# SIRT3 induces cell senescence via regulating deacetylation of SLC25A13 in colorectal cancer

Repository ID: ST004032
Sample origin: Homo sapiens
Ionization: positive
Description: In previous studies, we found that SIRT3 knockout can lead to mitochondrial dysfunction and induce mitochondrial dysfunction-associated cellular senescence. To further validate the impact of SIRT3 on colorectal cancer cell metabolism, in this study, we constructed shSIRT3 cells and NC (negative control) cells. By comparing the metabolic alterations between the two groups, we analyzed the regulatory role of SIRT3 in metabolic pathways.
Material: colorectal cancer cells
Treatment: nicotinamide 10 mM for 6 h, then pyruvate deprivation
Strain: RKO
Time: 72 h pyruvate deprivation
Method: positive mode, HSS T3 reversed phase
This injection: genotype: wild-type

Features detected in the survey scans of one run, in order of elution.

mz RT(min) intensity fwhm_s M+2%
115.075 0.45 5.4e5 16 -
84.084 0.63 3.5e5 4 -
115.075 0.91 5.3e5 14 -
102.970 0.94 6.1e5 35 -
135.945 0.95 5.1e6 11 -
192.978 0.99 3.3e5 15 -
136.953 1.01 1.4e6 12 -
202.979 1.03 3.1e5 5 -
221.148 1.04 7.5e5 6 -
128.014 1.04 7.5e5 6 -
234.180 1.04 5.6e5 6 -
102.115 1.04 3.9e5 6 -
239.896 1.04 3.7e5 6 -
184.969 1.04 3.5e5 6 -
89.107 1.06 4.3e6 4 -
82.537 1.06 2.5e6 5 -
168.050 1.06 2.4e6 6 -
127.024 1.06 2.2e6 6 -
227.943 1.06 1.2e6 7 -
198.060 1.06 8.5e5 5 -
204.928 1.06 8.4e5 7 -
109.597 1.06 6.0e5 7 -
83.536 1.06 4.3e5 5 -
94.045 1.06 3.7e5 5 -
165.024 1.06 3.6e5 4 -
157.034 1.06 3.5e5 6 -
82.014 1.07 4.9e6 6 16
112.112 1.07 4.5e6 7 -
111.009 1.07 4.0e6 6 -
156.013 1.07 3.7e6 6 13
175.044 1.07 3.0e6 6 15
170.065 1.07 3.0e6 6 -
125.011 1.07 2.8e6 6 -
174.024 1.07 2.6e6 6 16
241.998 1.07 2.6e6 5 26
159.049 1.07 2.5e6 7 13
114.987 1.07 2.2e6 6 -
133.998 1.07 2.2e6 6 -
163.044 1.07 2.2e6 6 18
118.035 1.07 2.1e6 6 -
